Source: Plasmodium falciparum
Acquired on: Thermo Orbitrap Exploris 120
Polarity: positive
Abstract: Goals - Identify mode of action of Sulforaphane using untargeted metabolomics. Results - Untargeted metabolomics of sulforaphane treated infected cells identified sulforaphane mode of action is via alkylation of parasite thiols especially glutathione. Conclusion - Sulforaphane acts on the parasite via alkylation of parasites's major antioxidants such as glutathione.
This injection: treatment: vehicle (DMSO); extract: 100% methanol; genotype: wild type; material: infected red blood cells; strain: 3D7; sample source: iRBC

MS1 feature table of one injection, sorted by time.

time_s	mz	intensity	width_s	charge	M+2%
188	268.212	1.1e6	15	-	-
188	692.526	9.9e5	24	-	-
189	793.274	1.4e6	14	-	-
189	445.288	1.1e6	12	-	-
189	467.301	6.7e5	14	-	-
189	775.605	2.8e6	45	-	-
189	632.491	1.5e6	20	-	-
189	734.907	1.5e6	5	-	-
189	736.087	1.1e6	5	-	-
189	951.734	9.5e5	6	-	-
189	719.452	8.1e5	11	-	-
189	783.600	7.8e5	10	-	-
190	813.509	1.9e6	7	-	-
190	628.216	1.5e6	5	-	-
190	628.581	1.2e6	11	-	-
190	774.860	1.2e6	5	-	-
190	851.782	1.0e6	16	-	-
190	508.376	9.4e5	20	-	-
190	533.341	8.0e5	6	-	-
190	729.591	7.8e5	22	-	-
191	480.345	2.3e6	28	-	-
191	711.549	2.3e6	14	-	-
191	696.439	2.2e6	21	-	-
191	522.356	1.7e6	25	-	-
191	739.798	1.3e6	17	-	-
191	618.792	1.2e6	10	-	-
191	791.496	7.9e5	10	-	-
191	964.599	7.4e5	5	-	-
192	133.086	1.4e6	15	-	-
192	636.221	1.4e6	17	-	-
192	145.122	1.1e6	7	-	-
192	636.314	1.0e6	7	-	-
193	496.340	2.3e6	26	-	-
193	650.112	1.5e6	22	-	-
193	89.060	1.2e6	15	-	-
193	749.583	1.1e6	12	-	-
193	744.591	9.4e5	11	-	-
193	926.861	9.4e5	16	-	-
193	862.788	9.3e5	7	-	-
194	785.741	1.5e6	4	-	-
